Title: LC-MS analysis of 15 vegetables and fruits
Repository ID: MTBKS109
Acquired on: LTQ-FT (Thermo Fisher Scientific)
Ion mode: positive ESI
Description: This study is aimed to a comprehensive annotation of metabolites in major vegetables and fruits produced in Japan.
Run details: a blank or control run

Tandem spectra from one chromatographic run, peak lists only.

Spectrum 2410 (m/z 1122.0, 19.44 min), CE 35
x=533.7 i=4
x=614.1 i=4
x=666.1 i=5
x=678.9 i=4
x=745.9 i=4
x=765.8 i=4
x=778.1 i=18
x=779.0 i=4
x=789.9 i=5
x=878.0 i=19
x=879.0 i=9
x=890.0 i=36
x=891.1 i=3
x=970.1 i=9
x=990.0 i=100
x=991.0 i=31
x=1007.9 i=4
x=1122.0 i=71

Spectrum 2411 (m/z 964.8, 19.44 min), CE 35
x=520.2 i=46
x=595.5 i=80
x=769.7 i=100

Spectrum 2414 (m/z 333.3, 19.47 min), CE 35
x=111.9 i=3
x=116.9 i=19
x=138.8 i=10
x=140.9 i=35
x=160.9 i=3
x=164.9 i=3
x=178.9 i=5
x=181.0 i=7
x=192.9 i=100
x=197.2 i=4
x=198.7 i=20
x=216.3 i=4
x=227.0 i=4
x=229.0 i=3
x=231.2 i=7
x=248.0 i=5
x=256.7 i=19
x=257.3 i=8
x=271.1 i=8
x=287.0 i=5
x=291.8 i=21
x=292.9 i=8
x=297.1 i=8
x=303.2 i=4
x=315.0 i=35
x=324.1 i=5
x=333.4 i=10

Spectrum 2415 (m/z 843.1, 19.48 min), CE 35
x=824.7 i=100

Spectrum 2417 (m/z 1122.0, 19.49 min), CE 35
x=566.0 i=4
x=654.0 i=4
x=666.0 i=7
x=677.9 i=4
x=765.8 i=5
x=777.9 i=11
x=779.3 i=3
x=790.0 i=5
x=857.9 i=4
x=878.0 i=43
x=878.9 i=3
x=889.9 i=28
x=891.0 i=11
x=970.1 i=11
x=990.1 i=100
x=991.0 i=35
x=1121.9 i=52

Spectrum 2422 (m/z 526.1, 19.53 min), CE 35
x=175.2 i=14
x=177.2 i=15
x=191.1 i=10
x=219.1 i=33
x=236.9 i=31
x=242.5 i=8
x=293.2 i=22
x=309.0 i=16
x=326.3 i=9
x=327.4 i=100
x=328.3 i=13
x=367.1 i=38
x=368.1 i=10
x=395.2 i=27
x=410.1 i=30
x=435.7 i=24
x=446.9 i=11
x=454.6 i=10
x=480.4 i=14
x=481.2 i=25
x=485.0 i=58
x=487.9 i=25
x=502.2 i=6
x=507.0 i=15
x=507.9 i=14
x=509.3 i=48
x=526.2 i=25

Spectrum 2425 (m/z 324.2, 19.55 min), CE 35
x=212.0 i=3
x=268.1 i=100

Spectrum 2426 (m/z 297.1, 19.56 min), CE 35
x=279.1 i=6
x=281.0 i=100

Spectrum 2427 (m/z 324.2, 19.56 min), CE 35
x=213.1 i=3
x=268.2 i=32
x=269.2 i=100
x=307.1 i=4

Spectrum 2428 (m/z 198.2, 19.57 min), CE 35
x=66.8 i=11
x=68.9 i=31
x=71.0 i=13
x=71.8 i=9
x=78.8 i=17
x=80.9 i=31
x=82.9 i=80
x=84.9 i=8
x=85.9 i=16
x=93.0 i=24
x=94.9 i=39
x=96.8 i=100
x=100.0 i=22
x=106.1 i=13
x=107.1 i=54
x=109.1 i=14
x=111.0 i=24
x=113.9 i=26
x=121.0 i=58
x=123.0 i=7
x=124.0 i=10
x=125.0 i=12
x=128.1 i=18
x=135.0 i=14
x=142.0 i=14
x=156.1 i=15
x=163.1 i=8
x=180.1 i=20

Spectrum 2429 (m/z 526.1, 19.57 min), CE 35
x=177.0 i=24
x=221.1 i=11
x=265.1 i=36
x=322.6 i=25
x=327.1 i=100
x=341.0 i=11
x=367.2 i=24
x=385.2 i=23
x=398.0 i=16
x=462.3 i=55
x=467.4 i=25
x=480.0 i=29
x=481.1 i=90
x=484.7 i=30
x=489.0 i=75
x=489.7 i=32
x=508.0 i=86
x=509.2 i=54
x=525.9 i=13

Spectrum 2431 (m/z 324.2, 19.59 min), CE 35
x=268.1 i=100

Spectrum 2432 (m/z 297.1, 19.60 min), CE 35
x=279.1 i=7
x=281.0 i=100

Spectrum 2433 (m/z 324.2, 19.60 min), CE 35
x=213.1 i=4
x=268.1 i=33
x=269.1 i=100
x=307.1 i=5

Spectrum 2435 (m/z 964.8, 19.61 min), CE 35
x=613.6 i=63
x=904.6 i=100
x=905.9 i=74

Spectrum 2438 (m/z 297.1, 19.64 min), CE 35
x=279.1 i=5
x=281.1 i=100

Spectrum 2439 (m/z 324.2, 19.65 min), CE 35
x=268.2 i=33
x=269.2 i=100
x=307.1 i=5

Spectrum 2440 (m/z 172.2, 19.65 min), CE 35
x=56.8 i=3
x=70.6 i=4
x=83.0 i=3
x=88.8 i=9
x=89.8 i=7
x=112.2 i=9
x=116.0 i=18
x=121.0 i=4
x=125.9 i=14
x=128.8 i=4
x=130.0 i=6
x=130.9 i=100
x=131.9 i=4
x=140.3 i=4
x=143.9 i=15
x=153.9 i=56

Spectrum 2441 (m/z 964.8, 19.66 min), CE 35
x=525.9 i=20
x=683.7 i=62
x=710.6 i=25
x=920.8 i=88
x=946.4 i=100
x=964.7 i=43

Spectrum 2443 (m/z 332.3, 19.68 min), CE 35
x=125.9 i=4
x=130.0 i=7
x=159.3 i=4
x=198.2 i=6
x=221.2 i=6
x=222.2 i=5
x=227.2 i=4
x=251.2 i=3
x=252.9 i=4
x=256.0 i=8
x=276.2 i=6
x=287.1 i=12
x=290.4 i=4
x=291.0 i=6
x=295.7 i=3
x=296.9 i=4
x=310.1 i=4
x=314.0 i=100
x=315.0 i=23
x=316.8 i=4
x=318.1 i=7

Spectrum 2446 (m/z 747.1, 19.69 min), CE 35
x=309.0 i=50
x=350.2 i=51
x=460.3 i=32
x=529.4 i=45
x=530.3 i=22
x=540.3 i=16
x=587.6 i=12
x=615.7 i=13
x=718.4 i=25
x=728.7 i=100
x=746.8 i=51

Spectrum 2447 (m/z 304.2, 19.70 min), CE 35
x=96.0 i=4
x=98.8 i=6
x=123.0 i=4
x=169.7 i=12
x=194.0 i=4
x=195.2 i=3
x=198.8 i=7
x=200.1 i=6
x=207.2 i=5
x=228.3 i=14
x=230.0 i=3
x=245.2 i=4
x=248.3 i=3
x=258.0 i=17
x=259.1 i=20
x=260.0 i=4
x=262.9 i=100
x=263.8 i=15
x=268.9 i=9
x=270.8 i=5
x=274.2 i=3
x=280.9 i=11
x=286.0 i=67
x=286.8 i=80
x=295.3 i=11
x=304.4 i=5

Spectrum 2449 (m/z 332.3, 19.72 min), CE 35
x=110.0 i=6
x=125.3 i=7
x=163.1 i=5
x=165.1 i=6
x=166.3 i=7
x=172.9 i=8
x=190.1 i=18
x=190.9 i=5
x=200.8 i=5
x=214.1 i=6
x=221.4 i=4
x=254.0 i=10
x=256.3 i=16
x=259.2 i=21
x=262.8 i=6
x=269.0 i=18
x=276.3 i=4
x=287.0 i=28
x=288.9 i=5
x=290.6 i=35
x=296.9 i=4
x=302.1 i=8
x=305.5 i=8
x=308.6 i=9
x=311.8 i=4
x=313.9 i=100
x=315.3 i=20
x=319.1 i=15

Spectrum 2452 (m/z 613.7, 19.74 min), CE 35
x=221.4 i=16
x=239.1 i=31
x=265.3 i=6
x=281.2 i=7
x=307.5 i=100
x=309.3 i=23
x=333.5 i=39
x=341.2 i=25
x=353.2 i=30
x=397.1 i=38
x=415.3 i=24
x=497.6 i=10
x=566.4 i=7
x=567.9 i=38
x=576.5 i=8
x=584.0 i=34
x=596.8 i=11

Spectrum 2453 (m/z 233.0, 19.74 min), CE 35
x=176.9 i=3
x=191.8 i=100
x=209.7 i=16
x=215.1 i=5
x=217.8 i=15

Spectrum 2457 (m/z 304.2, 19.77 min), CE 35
x=105.1 i=5
x=160.4 i=3
x=163.0 i=6
x=165.1 i=4
x=173.0 i=10
x=179.0 i=4
x=180.1 i=5
x=183.0 i=7
x=186.7 i=10
x=199.0 i=28
x=222.9 i=15
x=224.9 i=9
x=227.9 i=5
x=245.0 i=4
x=248.1 i=4
x=256.9 i=7
x=258.0 i=18
x=259.0 i=36
x=261.5 i=6
x=262.8 i=98
x=263.9 i=16
x=268.4 i=10
x=276.3 i=13
x=280.7 i=33
x=282.0 i=9
x=286.2 i=71
x=286.9 i=100
x=288.3 i=4

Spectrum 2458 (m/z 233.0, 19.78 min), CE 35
x=176.9 i=4
x=191.8 i=100
x=209.8 i=12
x=215.1 i=5
x=217.9 i=15

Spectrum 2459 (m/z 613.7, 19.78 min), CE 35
x=221.0 i=29
x=264.6 i=23
x=305.2 i=75
x=306.8 i=37
x=307.5 i=100
x=308.7 i=80
x=313.2 i=37
x=315.6 i=12
x=357.3 i=12
x=369.4 i=24
x=397.2 i=35
x=415.4 i=72
x=455.0 i=75
x=496.8 i=64
x=569.1 i=31
x=576.7 i=31
x=578.8 i=43
x=596.5 i=20
x=598.7 i=27

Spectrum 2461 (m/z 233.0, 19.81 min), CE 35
x=176.8 i=3
x=191.8 i=100
x=209.8 i=14
x=215.0 i=4
x=217.9 i=11

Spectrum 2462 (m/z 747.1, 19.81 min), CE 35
x=265.8 i=32
x=451.3 i=27
x=473.3 i=30
x=474.5 i=50
x=503.1 i=33
x=595.1 i=54
x=676.1 i=88
x=687.7 i=44
x=729.0 i=94
x=745.4 i=100

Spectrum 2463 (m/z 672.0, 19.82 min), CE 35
x=201.3 i=23
x=265.1 i=41
x=320.4 i=86
x=335.4 i=14
x=353.4 i=52
x=364.5 i=77
x=365.6 i=93
x=371.3 i=29
x=397.6 i=63
x=455.2 i=100
x=473.1 i=44
x=485.6 i=25
x=578.4 i=90
x=579.6 i=49
x=601.6 i=29
x=628.3 i=49
x=630.5 i=36
x=631.2 i=68
x=633.4 i=31
x=635.4 i=46
x=654.3 i=68

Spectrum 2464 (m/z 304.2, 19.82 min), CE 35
x=121.7 i=7
x=123.9 i=6
x=151.1 i=7
x=178.3 i=3
x=178.9 i=6
x=180.1 i=11
x=199.1 i=7
x=204.9 i=4
x=208.0 i=7
x=219.1 i=8
x=221.3 i=6
x=224.0 i=4
x=226.3 i=22
x=241.3 i=4
x=242.0 i=12
x=245.2 i=11
x=246.2 i=12
x=248.4 i=8
x=258.1 i=6
x=258.8 i=5
x=260.4 i=4
x=262.9 i=97
x=263.8 i=5
x=273.0 i=10
x=280.7 i=10
x=286.1 i=91
x=286.8 i=100
x=288.5 i=5

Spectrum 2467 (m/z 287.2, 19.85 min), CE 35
x=123.2 i=5
x=135.0 i=5
x=139.2 i=6
x=144.9 i=6
x=147.0 i=5
x=149.1 i=9
x=161.1 i=5
x=163.0 i=19
x=171.2 i=11
x=177.0 i=12
x=187.1 i=8
x=189.3 i=12
x=191.0 i=12
x=192.1 i=5
x=199.0 i=21
x=213.2 i=12
x=225.0 i=20
x=227.1 i=9
x=228.6 i=6
x=231.1 i=6
x=241.1 i=16
x=244.1 i=5
x=245.0 i=21
x=245.9 i=15
x=251.0 i=12
x=259.0 i=7
x=269.1 i=100
x=271.0 i=14

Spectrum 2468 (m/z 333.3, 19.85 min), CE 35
x=99.0 i=5
x=109.1 i=4
x=111.1 i=4
x=116.9 i=42
x=122.7 i=5
x=134.6 i=7
x=139.1 i=29
x=140.8 i=20
x=151.1 i=11
x=163.3 i=4
x=175.0 i=11
x=191.1 i=7
x=193.0 i=100
x=198.6 i=19
x=227.0 i=9
x=231.2 i=5
x=247.0 i=5
x=254.9 i=24
x=256.8 i=24
x=281.2 i=5
x=287.3 i=14
x=291.8 i=11
x=292.4 i=4
x=305.1 i=13
x=306.2 i=6
x=313.0 i=7
x=315.1 i=88
x=315.8 i=5

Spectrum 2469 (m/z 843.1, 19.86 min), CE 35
x=714.8 i=54
x=736.8 i=76
x=775.4 i=52
x=776.6 i=100
x=823.9 i=100

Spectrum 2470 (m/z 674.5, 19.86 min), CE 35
x=303.1 i=23
x=310.6 i=19
x=353.2 i=19
x=410.4 i=41
x=415.4 i=49
x=612.7 i=50
x=615.7 i=81
x=618.8 i=31
x=633.1 i=68
x=656.9 i=100

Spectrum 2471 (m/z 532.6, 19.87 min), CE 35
x=249.1 i=8
x=280.3 i=8
x=282.3 i=100
x=283.5 i=24
x=307.6 i=7
x=349.0 i=5
x=424.2 i=6
x=429.7 i=3
x=458.5 i=7
x=474.7 i=16
x=487.2 i=12
x=509.9 i=5
x=515.5 i=9
x=517.3 i=4
x=532.9 i=18

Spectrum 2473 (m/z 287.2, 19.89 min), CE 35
x=100.8 i=7
x=107.0 i=7
x=110.9 i=8
x=137.0 i=10
x=148.9 i=12
x=159.0 i=8
x=161.1 i=6
x=164.8 i=10
x=173.0 i=11
x=177.0 i=12
x=185.0 i=7
x=186.9 i=11
x=199.0 i=7
x=205.0 i=12
x=213.0 i=13
x=222.9 i=13
x=224.9 i=29
x=227.2 i=8
x=231.1 i=16
x=241.0 i=7
x=243.2 i=11
x=245.0 i=22
x=245.8 i=11
x=259.2 i=11
x=269.1 i=100
x=270.2 i=18
x=271.0 i=26
x=287.0 i=7

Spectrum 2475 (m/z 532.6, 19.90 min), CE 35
x=196.1 i=4
x=280.1 i=4
x=282.3 i=100
x=283.3 i=31
x=294.4 i=3
x=401.8 i=8
x=459.3 i=7
x=486.5 i=4
x=491.7 i=3
x=496.9 i=5
x=514.2 i=14
x=515.1 i=24
x=532.6 i=9

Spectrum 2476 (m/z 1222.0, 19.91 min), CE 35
x=554.0 i=9
x=555.2 i=5
x=658.0 i=3
x=666.0 i=6
x=745.8 i=7
x=758.2 i=4
x=766.0 i=14
x=767.1 i=4
x=778.2 i=9
x=846.2 i=3
x=858.2 i=3
x=866.2 i=5
x=867.2 i=4
x=878.1 i=30
x=890.0 i=23
x=891.0 i=5
x=958.1 i=7
x=977.9 i=34
x=978.9 i=18
x=989.9 i=74
x=991.1 i=26
x=1069.6 i=8
x=1070.4 i=5
x=1071.0 i=4
x=1089.9 i=100
x=1091.0 i=35
x=1221.9 i=70

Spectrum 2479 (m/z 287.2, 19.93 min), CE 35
x=95.0 i=6
x=109.0 i=7
x=148.9 i=12
x=150.9 i=9
x=155.0 i=6
x=158.6 i=8
x=160.9 i=6
x=163.0 i=16
x=173.0 i=8
x=177.1 i=8
x=185.0 i=7
x=187.0 i=7
x=189.0 i=7
x=191.0 i=6
x=198.4 i=16
x=199.2 i=9
x=202.8 i=7
x=225.0 i=25
x=227.2 i=18
x=229.1 i=12
x=231.3 i=7
x=245.0 i=6
x=245.8 i=10
x=257.7 i=7
x=259.1 i=9
x=269.1 i=100
x=270.9 i=6
x=272.1 i=14

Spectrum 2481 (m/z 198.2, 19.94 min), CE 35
x=66.8 i=14
x=68.9 i=48
x=70.8 i=9
x=71.9 i=17
x=78.9 i=26
x=80.9 i=45
x=82.8 i=100
x=85.9 i=20
x=92.9 i=42
x=94.8 i=51
x=96.8 i=82
x=99.9 i=27
x=104.8 i=10
x=106.4 i=16
x=107.0 i=38
x=109.0 i=9
x=110.9 i=39
x=114.0 i=23
x=121.0 i=69
x=125.0 i=18
x=127.9 i=26
x=135.0 i=17
x=138.5 i=8
x=154.1 i=9
x=155.9 i=10
x=156.9 i=9
x=163.1 i=11
x=180.1 i=19

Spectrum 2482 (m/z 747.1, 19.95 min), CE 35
x=454.9 i=43
x=544.2 i=100
x=693.7 i=65
x=702.5 i=44
x=723.9 i=56

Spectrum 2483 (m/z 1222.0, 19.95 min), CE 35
x=645.9 i=6
x=666.0 i=5
x=672.9 i=4
x=766.0 i=12
x=778.0 i=15
x=858.0 i=5
x=877.9 i=18
x=879.0 i=9
x=890.0 i=12
x=891.2 i=9
x=977.9 i=24
x=990.0 i=55
x=991.2 i=9
x=1000.1 i=4
x=1070.0 i=5
x=1089.9 i=100
x=1091.0 i=16
x=1222.0 i=67

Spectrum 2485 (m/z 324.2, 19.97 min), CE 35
x=212.1 i=3
x=268.1 i=100

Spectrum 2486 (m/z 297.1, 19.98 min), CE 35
x=281.0 i=100

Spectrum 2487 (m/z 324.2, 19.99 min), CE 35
x=268.1 i=30
x=269.1 i=100
x=307.1 i=5

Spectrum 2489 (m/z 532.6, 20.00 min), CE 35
x=282.4 i=100
x=283.3 i=29
x=285.7 i=3
x=374.9 i=6
x=379.4 i=4
x=407.7 i=4
x=429.3 i=4
x=434.4 i=3
x=440.5 i=5
x=455.4 i=5
x=487.0 i=11
x=495.8 i=5
x=504.6 i=10
x=515.3 i=9
x=516.4 i=4
x=532.7 i=17

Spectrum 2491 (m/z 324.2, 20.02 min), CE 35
x=212.0 i=4
x=268.1 i=100

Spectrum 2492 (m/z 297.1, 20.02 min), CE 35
x=279.1 i=5
x=281.0 i=100

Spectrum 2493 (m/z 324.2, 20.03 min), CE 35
x=268.2 i=36
x=269.2 i=100
x=307.1 i=5
x=308.4 i=3
